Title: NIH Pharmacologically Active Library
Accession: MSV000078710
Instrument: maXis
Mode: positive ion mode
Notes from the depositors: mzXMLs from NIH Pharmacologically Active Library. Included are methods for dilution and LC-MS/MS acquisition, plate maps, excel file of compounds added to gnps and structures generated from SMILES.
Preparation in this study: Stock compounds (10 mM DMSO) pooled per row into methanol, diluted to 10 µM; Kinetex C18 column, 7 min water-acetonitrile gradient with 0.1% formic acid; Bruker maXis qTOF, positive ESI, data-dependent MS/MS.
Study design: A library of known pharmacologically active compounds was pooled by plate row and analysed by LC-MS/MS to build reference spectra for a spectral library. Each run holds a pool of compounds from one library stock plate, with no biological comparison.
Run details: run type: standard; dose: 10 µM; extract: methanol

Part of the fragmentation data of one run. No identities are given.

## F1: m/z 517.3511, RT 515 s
Product m/z, rel. int.
123.117, 15
145.846, 17
147.120, 16
226.143, 17
242.186, 19
251.043, 100
251.088, 15
252.043, 16
272.887, 15
307.104, 83
308.110, 35
363.169, 62
364.175, 21
515.360, 30

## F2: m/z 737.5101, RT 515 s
Product m/z, rel. int.
63.969, 46
207.106, 58
218.060, 49
383.143, 100
439.200, 65
495.266, 86
496.302, 47
523.131, 46
540.349, 53
607.406, 56
641.914, 47
670.893, 53
735.485, 81
735.840, 51

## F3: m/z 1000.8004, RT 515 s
Product m/z, rel. int.
86.088, 32
181.080, 34
265.941, 32
339.281, 38
341.268, 35
341.316, 35
342.255, 48
439.189, 52
495.262, 100
496.272, 87
551.331, 64
607.381, 69
607.412, 40
663.448, 81

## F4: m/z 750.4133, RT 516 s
Product m/z, rel. int.
487.188, 8
632.431, 8
653.302, 8
685.429, 36
686.435, 12
693.338, 23
694.341, 9
695.343, 15
696.356, 7
709.379, 100
710.380, 54
711.381, 49
712.383, 22
713.388, 8

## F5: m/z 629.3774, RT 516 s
Product m/z, rel. int.
174.139, 9
268.995, 10
307.100, 7
363.158, 9
387.184, 8
412.215, 10
475.308, 10
603.872, 9
619.402, 9
620.329, 12
627.234, 8
627.377, 9
627.434, 16
629.370, 100

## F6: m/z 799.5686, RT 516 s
Product m/z, rel. int.
48.917, 10
107.065, 10
115.077, 10
128.163, 10
134.093, 20
136.110, 100
137.107, 40
468.329, 11
552.353, 21
607.377, 11
686.458, 11
728.493, 11
795.576, 17
796.549, 11

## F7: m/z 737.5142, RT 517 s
Product m/z, rel. int.
98.972, 52
143.104, 52
183.065, 63
249.152, 51
404.252, 58
405.237, 53
439.215, 53
495.265, 58
551.316, 73
552.348, 58
607.377, 70
730.665, 66
735.470, 100
735.985, 61

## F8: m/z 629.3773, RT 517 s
Product m/z, rel. int.
147.120, 7
336.005, 8
415.288, 9
441.208, 7
484.135, 7
493.755, 8
545.624, 7
563.357, 9
571.504, 7
612.453, 8
626.405, 7
626.505, 10
626.925, 7
629.372, 100

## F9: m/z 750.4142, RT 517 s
Product m/z, rel. int.
331.142, 13
387.204, 9
441.287, 6
487.169, 8
653.322, 6
654.307, 8
685.438, 13
693.346, 28
695.350, 12
709.375, 100
710.383, 51
711.376, 61
712.380, 23
713.394, 10

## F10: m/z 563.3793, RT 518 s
Product m/z, rel. int.
127.028, 47
135.001, 52
182.234, 41
222.198, 40
226.949, 53
313.184, 41
372.299, 54
447.233, 41
521.391, 66
560.380, 51
560.523, 51
561.383, 100
561.488, 56
561.867, 60

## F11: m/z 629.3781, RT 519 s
Product m/z, rel. int.
111.123, 5
129.986, 5
177.154, 6
329.083, 5
367.278, 6
525.323, 6
624.421, 6
626.422, 7
626.502, 7
626.931, 7
627.160, 6
627.387, 6
627.544, 5
629.369, 100

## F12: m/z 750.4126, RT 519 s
Product m/z, rel. int.
333.057, 9
387.205, 7
449.138, 8
653.322, 8
685.423, 11
693.348, 25
694.355, 18
695.346, 22
696.342, 9
709.376, 100
710.380, 68
711.379, 53
712.370, 30
713.395, 15

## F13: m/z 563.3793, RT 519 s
Product m/z, rel. int.
51.066, 16
122.091, 15
135.077, 15
158.965, 13
258.212, 14
273.163, 15
298.345, 14
334.300, 15
422.307, 12
456.725, 13
521.389, 14
526.414, 13
561.397, 40
563.373, 100

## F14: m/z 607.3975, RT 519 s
Product m/z, rel. int.
164.148, 23
239.089, 38
327.076, 45
328.091, 24
383.136, 69
384.164, 29
439.208, 39
495.262, 100
496.263, 34
497.266, 31
555.335, 30
569.474, 31
604.335, 24
605.402, 27

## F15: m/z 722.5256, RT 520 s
Product m/z, rel. int.
226.953, 7
384.146, 7
439.206, 8
440.209, 9
495.258, 22
551.329, 15
607.383, 12
608.391, 9
663.453, 6
685.435, 100
685.545, 9
686.437, 25
687.133, 7
720.809, 6

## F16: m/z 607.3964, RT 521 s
Product m/z, rel. int.
98.982, 38
129.986, 72
147.060, 37
252.896, 37
285.016, 46
319.130, 44
327.079, 69
355.062, 73
383.138, 56
439.200, 100
495.264, 50
604.434, 47
605.137, 37
605.427, 55

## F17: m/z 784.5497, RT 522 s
Product m/z, rel. int.
122.096, 100
123.092, 38
124.087, 52
130.004, 21
369.238, 20
383.131, 20
439.214, 28
495.265, 25
552.333, 24
607.368, 25
607.387, 22
713.411, 24
742.785, 20
781.487, 31

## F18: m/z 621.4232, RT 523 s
Product m/z, rel. int.
169.099, 9
198.123, 8
250.127, 8
341.357, 8
475.265, 8
511.237, 8
578.445, 11
584.882, 8
585.725, 9
618.476, 14
618.691, 8
619.401, 24
619.458, 10
621.417, 100

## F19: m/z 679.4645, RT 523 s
Product m/z, rel. int.
146.130, 49
227.196, 40
266.995, 39
433.125, 39
439.200, 86
439.728, 40
440.205, 63
495.259, 87
551.329, 44
607.393, 100
608.358, 43
676.476, 58
677.434, 59
677.696, 46

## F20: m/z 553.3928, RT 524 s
Product m/z, rel. int.
95.081, 43
108.077, 34
117.093, 35
169.102, 42
313.179, 100
314.170, 49
443.438, 35
467.960, 39
501.318, 36
550.637, 67
551.358, 44
551.482, 41
551.629, 33
553.389, 44

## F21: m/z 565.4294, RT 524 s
Product m/z, rel. int.
90.974, 9
158.965, 12
169.058, 8
226.945, 11
261.128, 11
275.224, 10
341.093, 9
345.204, 10
494.279, 8
513.486, 10
562.421, 14
563.373, 100
563.502, 16
565.431, 34

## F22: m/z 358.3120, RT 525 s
Product m/z, rel. int.
145.897, 15
160.106, 14
223.116, 14
226.150, 13
226.171, 17
230.112, 13
245.186, 16
259.183, 17
269.179, 17
327.260, 20
328.262, 14
342.282, 23
343.281, 14
358.307, 100

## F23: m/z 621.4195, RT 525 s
Product m/z, rel. int.
249.096, 12
296.962, 12
313.183, 16
405.849, 14
473.332, 14
488.411, 24
528.354, 14
551.257, 14
553.401, 12
602.531, 15
609.311, 14
619.380, 18
619.417, 19
621.419, 100

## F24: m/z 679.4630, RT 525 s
Product m/z, rel. int.
129.980, 11
155.077, 13
399.323, 11
439.210, 23
495.265, 38
496.271, 11
506.241, 11
511.327, 14
515.287, 13
550.225, 11
552.345, 14
677.444, 17
677.769, 12
679.463, 100

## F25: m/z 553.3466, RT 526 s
Product m/z, rel. int.
195.162, 10
205.200, 10
223.145, 10
270.281, 10
441.208, 12
442.222, 14
482.713, 9
497.279, 100
498.286, 23
550.636, 12
551.313, 9
551.356, 16
551.418, 16
551.628, 20

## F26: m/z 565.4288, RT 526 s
Product m/z, rel. int.
166.097, 17
188.229, 15
226.951, 14
276.175, 15
306.200, 14
395.188, 15
443.353, 16
506.388, 14
523.346, 19
524.380, 19
533.310, 14
547.403, 14
563.377, 100
565.421, 86

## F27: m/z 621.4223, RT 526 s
Product m/z, rel. int.
221.771, 13
294.193, 16
394.208, 13
397.701, 14
399.128, 15
414.656, 14
511.256, 17
511.453, 12
512.259, 16
560.500, 12
617.914, 13
618.408, 13
619.383, 37
621.414, 100

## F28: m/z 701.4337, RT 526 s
Product m/z, rel. int.
101.062, 12
137.947, 16
158.962, 13
226.952, 21
268.014, 11
318.245, 14
498.282, 11
565.450, 12
617.370, 12
657.445, 11
658.088, 13
699.424, 24
699.491, 12
701.428, 100

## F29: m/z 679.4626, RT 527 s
Product m/z, rel. int.
108.079, 17
256.157, 17
260.999, 16
343.075, 20
383.121, 17
455.192, 19
495.260, 24
523.396, 16
551.314, 25
567.321, 28
604.740, 19
607.379, 30
623.386, 27
679.453, 100

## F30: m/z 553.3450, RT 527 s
Product m/z, rel. int.
120.967, 8
204.953, 8
235.044, 8
375.418, 8
441.156, 8
441.212, 38
442.210, 16
453.045, 9
481.791, 8
497.275, 100
498.280, 53
550.616, 14
551.359, 11
551.705, 9

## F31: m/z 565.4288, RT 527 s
Product m/z, rel. int.
119.083, 14
135.115, 15
158.966, 26
197.060, 16
226.956, 14
259.093, 15
389.253, 14
405.251, 15
453.329, 20
471.376, 15
498.443, 15
544.436, 15
563.372, 100
565.420, 36

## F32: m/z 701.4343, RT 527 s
Product m/z, rel. int.
129.977, 14
168.138, 14
173.085, 15
207.107, 14
236.199, 12
285.021, 11
371.280, 12
408.250, 15
474.857, 13
515.435, 12
598.847, 13
699.431, 12
699.468, 12
701.435, 100

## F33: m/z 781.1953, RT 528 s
Product m/z, rel. int.
122.095, 100
197.804, 49
208.048, 39
223.071, 66
226.952, 42
227.199, 41
268.994, 65
283.049, 40
355.063, 57
357.062, 57
436.279, 40
496.347, 42
635.382, 46
778.494, 38

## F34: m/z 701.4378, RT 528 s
Product m/z, rel. int.
194.015, 12
226.944, 18
454.954, 10
496.336, 10
646.369, 12
647.369, 11
661.452, 11
669.472, 11
672.468, 10
698.954, 12
699.488, 20
699.733, 12
699.817, 10
701.431, 100

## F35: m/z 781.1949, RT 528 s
Product m/z, rel. int.
119.118, 19
122.096, 22
207.028, 28
281.052, 21
285.010, 26
288.019, 17
299.046, 31
360.037, 26
372.118, 20
489.150, 20
742.270, 17
779.228, 19
779.522, 23
781.185, 100

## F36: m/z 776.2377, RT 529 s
Product m/z, rel. int.
207.027, 33
223.065, 28
268.987, 20
282.052, 33
283.055, 20
285.007, 49
297.084, 26
299.061, 30
341.022, 25
355.067, 100
356.070, 31
357.070, 28
359.031, 23
535.399, 21

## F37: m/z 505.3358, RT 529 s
Product m/z, rel. int.
108.077, 28
126.130, 20
164.082, 18
179.171, 18
198.123, 21
212.835, 21
279.207, 19
389.204, 19
454.190, 19
467.344, 25
502.392, 34
503.390, 18
503.425, 28
505.332, 100

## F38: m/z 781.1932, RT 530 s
Product m/z, rel. int.
122.096, 32
175.138, 18
223.064, 24
225.037, 22
225.061, 20
266.993, 17
285.008, 28
286.011, 23
355.072, 21
357.067, 23
778.009, 21
778.330, 19
779.511, 28
781.187, 100

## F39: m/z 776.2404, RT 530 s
Product m/z, rel. int.
223.060, 31
267.000, 35
281.050, 52
282.045, 25
285.007, 52
299.055, 31
341.018, 29
355.070, 100
356.075, 60
359.029, 44
360.021, 19
371.101, 29
372.093, 34
431.087, 39

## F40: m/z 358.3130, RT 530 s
Product m/z, rel. int.
174.131, 6
200.114, 6
211.087, 5
231.163, 6
245.172, 8
258.181, 8
266.916, 5
270.152, 5
300.228, 5
328.260, 12
340.206, 5
342.277, 56
343.281, 10
358.309, 100

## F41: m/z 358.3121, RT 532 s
Product m/z, rel. int.
90.999, 6
151.065, 5
184.890, 5
231.194, 6
258.183, 7
261.201, 5
269.818, 6
295.275, 5
314.739, 5
316.372, 6
328.262, 13
342.277, 47
343.279, 22
358.308, 100

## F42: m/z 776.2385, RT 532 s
Product m/z, rel. int.
223.061, 25
225.045, 27
281.046, 28
297.081, 31
299.057, 55
341.018, 41
342.007, 27
355.070, 100
356.065, 27
357.065, 44
359.027, 36
371.095, 27
415.031, 28
429.078, 34

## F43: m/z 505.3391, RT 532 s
Product m/z, rel. int.
151.143, 23
184.890, 26
197.090, 24
207.198, 24
268.766, 22
274.131, 23
339.120, 23
376.246, 22
390.195, 22
443.323, 21
448.518, 28
476.193, 23
503.466, 27
505.332, 100

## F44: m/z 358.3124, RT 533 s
Product m/z, rel. int.
147.104, 63
202.127, 66
203.133, 58
231.157, 55
238.072, 62
242.874, 69
258.178, 63
261.131, 63
328.254, 63
331.105, 58
335.173, 60
342.265, 100
343.283, 68
344.149, 68

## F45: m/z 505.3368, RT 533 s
Product m/z, rel. int.
143.009, 17
171.105, 20
245.231, 16
247.245, 16
389.205, 16
457.291, 21
461.326, 23
463.293, 20
463.367, 18
467.366, 17
503.305, 37
503.371, 27
503.417, 39
505.330, 100

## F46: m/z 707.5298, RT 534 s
Product m/z, rel. int.
66.050, 10
107.071, 10
122.095, 100
123.095, 20
362.191, 11
401.281, 13
418.249, 26
474.310, 30
530.374, 52
531.370, 11
586.406, 16
586.445, 13
608.420, 12
705.401, 10

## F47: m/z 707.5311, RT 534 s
Product m/z, rel. int.
107.073, 7
122.095, 100
123.093, 16
306.130, 10
362.187, 17
418.250, 10
474.315, 38
475.304, 12
530.377, 15
531.378, 20
586.434, 8
587.420, 6
639.462, 7
705.490, 11

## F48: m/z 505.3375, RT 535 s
Product m/z, rel. int.
109.095, 19
161.874, 19
205.192, 25
213.125, 18
233.223, 25
241.926, 25
260.115, 22
263.267, 18
278.203, 18
294.124, 22
313.156, 19
371.171, 23
421.227, 19
505.332, 100

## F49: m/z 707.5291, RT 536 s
Product m/z, rel. int.
121.960, 5
122.095, 100
123.096, 25
132.983, 6
306.122, 6
418.248, 15
419.254, 6
474.162, 6
474.309, 36
475.316, 12
530.371, 14
531.376, 7
586.435, 6
705.489, 6

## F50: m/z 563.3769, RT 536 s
Product m/z, rel. int.
158.960, 14
186.126, 19
226.956, 17
282.282, 15
286.834, 16
365.335, 14
366.062, 16
492.204, 15
496.351, 18
522.362, 14
561.392, 47
561.499, 28
561.867, 16
563.378, 100

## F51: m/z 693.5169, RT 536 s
Product m/z, rel. int.
90.872, 18
108.080, 100
136.109, 18
158.958, 20
226.954, 30
236.976, 18
530.364, 38
586.430, 20
586.461, 29
591.886, 18
608.422, 28
690.940, 18
691.446, 21
693.508, 20

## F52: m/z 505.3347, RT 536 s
Product m/z, rel. int.
104.106, 22
117.067, 23
122.101, 20
155.069, 20
175.154, 20
217.150, 19
232.215, 23
240.260, 19
287.931, 23
356.442, 18
446.333, 18
465.388, 19
467.334, 29
505.331, 100

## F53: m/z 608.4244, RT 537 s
Product m/z, rel. int.
147.064, 2
221.084, 2
222.087, 2
266.999, 3
281.048, 2
285.010, 4
286.018, 2
299.063, 4
335.072, 2
355.070, 4
356.068, 2
400.980, 2
605.415, 2
608.417, 100

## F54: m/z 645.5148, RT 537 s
Product m/z, rel. int.
108.017, 6
121.100, 5
145.056, 5
158.970, 5
347.195, 5
418.251, 13
510.682, 5
530.374, 6
608.414, 100
608.504, 9
609.222, 5
609.417, 20
641.894, 5
643.403, 5

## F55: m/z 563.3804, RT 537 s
Product m/z, rel. int.
158.963, 25
216.177, 15
226.944, 25
263.283, 10
325.155, 12
447.322, 10
461.244, 10
475.997, 11
505.352, 10
521.362, 11
561.371, 16
561.393, 16
561.848, 15
563.375, 100

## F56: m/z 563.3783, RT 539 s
Product m/z, rel. int.
94.023, 12
109.101, 12
121.098, 10
122.095, 10
123.117, 10
136.067, 10
158.963, 31
186.129, 10
226.952, 13
548.338, 11
560.537, 11
561.339, 13
561.396, 20
563.372, 100

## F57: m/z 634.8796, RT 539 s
Product m/z, rel. int.
130.006, 21
131.075, 24
158.964, 100
211.075, 23
226.944, 71
227.952, 36
260.128, 21
265.958, 26
358.067, 27
362.924, 21
433.289, 24
474.305, 23
593.475, 21
595.469, 38

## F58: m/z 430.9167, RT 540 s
Product m/z, rel. int.
90.982, 29
132.094, 27
133.098, 30
138.127, 29
149.134, 29
158.965, 27
161.017, 27
188.130, 30
224.134, 28
226.908, 29
300.270, 27
389.743, 26
428.418, 29
429.318, 100

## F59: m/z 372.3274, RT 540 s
Product m/z, rel. int.
169.931, 39
174.089, 31
211.130, 32
211.154, 25
230.148, 31
266.101, 25
315.110, 28
315.181, 25
342.274, 35
344.242, 27
352.250, 31
356.297, 100
357.296, 47
370.302, 40

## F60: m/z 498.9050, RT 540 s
Product m/z, rel. int.
77.047, 27
90.982, 28
119.083, 26
158.962, 100
161.135, 37
216.216, 26
247.215, 26
292.175, 27
405.143, 42
408.221, 30
411.211, 28
438.272, 26
497.323, 29
497.358, 44

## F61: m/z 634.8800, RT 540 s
Product m/z, rel. int.
139.126, 32
158.962, 100
165.016, 27
185.080, 24
226.949, 93
227.951, 25
229.005, 27
311.282, 28
474.302, 24
533.462, 26
537.930, 26
589.391, 23
633.157, 24
633.354, 26

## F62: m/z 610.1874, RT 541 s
Product m/z, rel. int.
147.064, 39
149.041, 70
221.083, 61
225.036, 46
239.094, 38
266.994, 100
282.059, 28
283.022, 47
285.009, 57
299.061, 43
355.070, 86
356.069, 36
400.983, 30
608.420, 75

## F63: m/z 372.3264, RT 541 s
Product m/z, rel. int.
106.087, 11
120.082, 12
170.102, 12
172.123, 14
173.109, 11
226.153, 10
242.180, 10
244.178, 10
258.149, 11
306.120, 10
356.291, 23
357.299, 23
366.673, 11
372.324, 100

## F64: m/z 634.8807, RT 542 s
Product m/z, rel. int.
88.919, 19
125.093, 16
147.114, 21
158.964, 33
226.953, 100
309.977, 19
345.181, 20
386.004, 20
402.248, 16
549.394, 17
611.278, 17
616.570, 18
627.685, 18
633.127, 17

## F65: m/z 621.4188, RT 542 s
Product m/z, rel. int.
58.999, 16
162.097, 13
168.941, 12
226.950, 14
332.001, 13
333.068, 12
334.075, 13
454.262, 13
565.342, 12
567.313, 15
617.895, 14
618.929, 12
619.395, 27
621.414, 100

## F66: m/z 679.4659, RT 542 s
Product m/z, rel. int.
129.988, 36
174.931, 34
179.102, 34
226.955, 62
299.295, 36
411.728, 34
415.395, 36
439.197, 45
481.796, 34
495.268, 75
551.320, 81
607.400, 48
677.430, 64
679.459, 100

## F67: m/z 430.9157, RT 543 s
Product m/z, rel. int.
114.924, 28
133.063, 35
149.020, 26
149.129, 32
158.964, 100
170.084, 27
185.123, 27
189.166, 28
266.176, 29
295.091, 29
311.311, 33
363.220, 27
429.252, 31
429.322, 54

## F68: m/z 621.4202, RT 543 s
Product m/z, rel. int.
226.944, 19
239.074, 17
265.955, 23
399.141, 17
444.247, 16
532.685, 16
556.328, 18
566.327, 26
583.491, 18
590.566, 18
595.466, 18
619.402, 30
619.472, 22
621.417, 100

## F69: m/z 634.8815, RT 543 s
Product m/z, rel. int.
109.104, 26
120.965, 23
122.096, 36
141.879, 26
158.962, 49
158.987, 36
218.099, 26
226.947, 100
265.958, 29
434.891, 24
593.402, 31
608.740, 23
631.446, 43
632.370, 30

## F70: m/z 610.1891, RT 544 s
Product m/z, rel. int.
147.066, 84
149.046, 33
221.083, 100
239.094, 47
266.998, 37
267.994, 39
270.972, 32
281.053, 57
285.009, 75
299.061, 61
300.061, 50
344.980, 33
355.070, 74
356.072, 34

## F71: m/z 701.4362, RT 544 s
Product m/z, rel. int.
125.133, 24
158.964, 34
187.071, 51
226.948, 100
265.960, 25
454.835, 20
589.301, 23
645.376, 41
672.390, 28
681.442, 20
692.198, 22
698.428, 23
699.450, 25
699.727, 22

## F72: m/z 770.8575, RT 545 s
Product m/z, rel. int.
90.972, 56
108.081, 35
158.964, 93
190.923, 35
219.173, 100
226.950, 92
229.955, 33
330.700, 37
362.933, 67
410.847, 45
420.877, 34
430.892, 34
511.347, 53
607.396, 34

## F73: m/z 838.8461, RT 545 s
Product m/z, rel. int.
158.964, 26
184.890, 24
226.949, 100
229.029, 23
259.913, 22
269.253, 23
294.934, 26
313.184, 22
362.929, 50
363.934, 21
368.879, 24
430.910, 35
734.422, 21
837.067, 38

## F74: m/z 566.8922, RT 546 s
Product m/z, rel. int.
125.122, 28
138.088, 38
158.963, 100
226.953, 45
252.870, 29
271.135, 27
274.946, 33
285.128, 36
471.354, 27
524.430, 34
536.514, 29
563.364, 27
564.378, 34
565.359, 32

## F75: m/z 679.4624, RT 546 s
Product m/z, rel. int.
123.113, 18
226.955, 42
383.139, 34
439.205, 32
441.211, 20
455.132, 18
495.265, 61
551.321, 22
552.308, 23
607.388, 36
609.409, 20
676.494, 25
677.438, 21
679.455, 100

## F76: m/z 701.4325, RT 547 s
Product m/z, rel. int.
113.863, 27
158.962, 35
161.024, 24
164.845, 25
226.950, 78
233.062, 27
481.804, 27
629.335, 50
644.355, 30
645.363, 45
646.361, 30
698.496, 25
699.472, 25
701.433, 100

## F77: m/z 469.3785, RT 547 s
Product m/z, rel. int.
129.989, 100
177.112, 33
183.990, 34
230.160, 29
232.206, 29
260.129, 36
269.054, 33
287.091, 30
305.132, 29
330.200, 28
332.962, 27
337.174, 31
467.310, 28
467.798, 33

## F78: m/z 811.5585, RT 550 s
Product m/z, rel. int.
169.081, 24
172.096, 23
242.924, 20
291.223, 20
330.233, 19
362.916, 18
389.256, 24
407.976, 18
477.471, 21
561.321, 21
612.409, 22
654.692, 20
733.888, 20
811.557, 100

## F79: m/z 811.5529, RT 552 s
Product m/z, rel. int.
166.159, 40
226.979, 44
243.132, 43
244.917, 36
265.965, 41
401.936, 40
493.407, 37
498.398, 40
590.058, 58
788.536, 37
809.513, 40
809.572, 49
809.880, 40
811.553, 100

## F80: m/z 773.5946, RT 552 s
Product m/z, rel. int.
176.942, 45
184.104, 51
200.943, 41
219.174, 100
244.151, 44
260.726, 49
298.207, 40
311.309, 51
365.119, 38
369.295, 42
389.252, 56
638.069, 56
770.441, 39
770.498, 41

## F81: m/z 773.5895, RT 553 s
Product m/z, rel. int.
163.109, 40
219.171, 81
220.174, 44
226.937, 26
249.133, 26
305.190, 53
308.003, 34
342.140, 30
343.168, 28
567.401, 26
569.275, 26
573.486, 31
730.489, 27
773.578, 100

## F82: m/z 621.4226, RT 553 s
Product m/z, rel. int.
158.965, 19
173.129, 15
204.002, 15
227.186, 20
310.197, 16
329.199, 21
333.074, 23
381.022, 17
483.535, 15
597.853, 24
601.508, 18
618.616, 26
619.410, 28
621.418, 100

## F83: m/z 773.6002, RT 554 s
Product m/z, rel. int.
158.964, 25
161.117, 25
203.158, 29
218.169, 22
219.171, 100
220.176, 67
226.942, 24
235.093, 22
307.870, 24
437.384, 22
510.300, 26
511.348, 26
658.542, 25
708.488, 23

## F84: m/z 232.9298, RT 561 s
Product m/z, rel. int.
106.057, 28
110.056, 38
112.924, 37
113.955, 30
130.934, 30
134.948, 35
157.056, 36
158.925, 100
170.925, 35
186.924, 29
187.945, 36
205.934, 28
214.904, 32
220.927, 37

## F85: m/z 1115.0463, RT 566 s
Product m/z, rel. int.
75.922, 10
194.034, 100
194.087, 13
195.056, 9
196.032, 15
199.066, 11
204.019, 9
214.907, 9
495.013, 7
893.105, 19
907.570, 11
941.575, 10
944.014, 10
1071.945, 8

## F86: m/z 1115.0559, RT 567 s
Product m/z, rel. int.
75.054, 10
130.100, 10
133.864, 9
183.109, 10
193.024, 11
194.034, 100
196.034, 21
197.024, 8
197.083, 11
206.025, 9
211.993, 9
216.925, 9
361.216, 8
821.356, 11

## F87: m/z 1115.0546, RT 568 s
Product m/z, rel. int.
109.097, 12
190.000, 13
192.013, 25
193.027, 12
194.036, 100
196.030, 55
197.035, 12
200.115, 16
202.011, 13
204.025, 15
206.023, 12
646.266, 18
731.653, 14
965.880, 12

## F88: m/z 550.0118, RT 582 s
Product m/z, rel. int.
65.997, 26
115.960, 100
133.965, 24
162.142, 27
233.153, 27
261.897, 24
289.131, 26
289.815, 25
340.875, 27
368.962, 30
391.931, 27
408.873, 27
425.741, 27
441.750, 26

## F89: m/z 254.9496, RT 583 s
Product m/z, rel. int.
99.988, 41
132.861, 39
169.918, 40
172.907, 45
177.912, 49
183.908, 100
184.907, 48
184.969, 49
185.904, 49
187.939, 48
198.931, 46
205.877, 62
231.933, 48
236.912, 42

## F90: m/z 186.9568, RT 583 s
Product m/z, rel. int.
93.968, 36
95.971, 44
97.969, 35
99.964, 47
100.930, 100
110.926, 39
113.961, 36
117.930, 36
126.970, 49
128.931, 38
128.967, 44
143.994, 40
170.094, 42
174.123, 36

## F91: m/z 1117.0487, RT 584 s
Product m/z, rel. int.
84.080, 27
96.874, 34
194.034, 100
195.037, 24
195.098, 31
195.936, 25
196.028, 76
198.090, 27
589.889, 26
613.365, 28
770.768, 29
796.481, 24
890.180, 29
971.758, 27
